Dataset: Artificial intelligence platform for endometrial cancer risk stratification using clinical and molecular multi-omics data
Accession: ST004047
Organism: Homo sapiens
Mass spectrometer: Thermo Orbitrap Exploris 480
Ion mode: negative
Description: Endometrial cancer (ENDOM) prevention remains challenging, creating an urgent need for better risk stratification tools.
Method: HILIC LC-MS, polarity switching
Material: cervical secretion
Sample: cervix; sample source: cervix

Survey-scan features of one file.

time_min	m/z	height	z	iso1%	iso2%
0.43	283.101	9.5e6	-	-	-
0.43	197.028	8.5e6	-	-	-
0.43	673.358	7.2e6	-	-	-
0.45	112.986	2.4e9	1	2	1
0.45	135.945	3.3e7	-	-	-
0.45	226.979	1.4e7	-	-	-
0.45	69.999	1.2e7	-	-	-
0.45	241.054	5.3e6	-	-	-
0.45	212.911	5.3e6	-	-	-
0.45	154.974	5.1e6	-	-	-
0.45	397.205	4.8e6	-	-	-
0.45	315.280	3.3e6	-	-	-
0.45	287.249	3.2e6	-	-	-
0.45	158.987	2.8e6	-	-	-
0.46	248.960	4.3e7	1	6	-
0.46	236.096	1.8e7	-	-	-
0.46	80.965	9.8e6	-	-	-
0.46	529.305	9.0e6	1	23	-
0.46	264.934	8.5e6	-	-	-
0.46	152.978	7.9e6	-	-	-
0.46	557.336	5.5e6	1	31	-
0.46	352.076	2.7e6	-	-	-
0.47	374.273	2.2e7	1	23	-
0.47	401.284	1.4e7	1	19	-
0.47	471.115	1.4e7	1	24	-
0.47	196.011	1.3e7	-	-	-
0.47	399.221	9.6e6	1	26	-
0.47	82.954	8.8e6	-	-	-
0.47	601.363	5.5e6	-	-	-
0.47	227.039	4.9e6	-	-	-
0.47	303.200	3.6e6	-	-	-
0.47	210.077	3.1e6	-	-	-
0.47	360.257	2.9e6	-	-	-
0.49	319.231	5.7e7	1	19	4
0.49	346.242	2.1e7	1	25	-
0.49	355.195	1.3e7	1	22	-
0.49	373.253	1.3e7	-	-	-
0.49	573.332	7.2e6	-	-	-
0.49	95.025	3.1e6	-	-	-
0.49	107.025	2.7e6	-	-	-
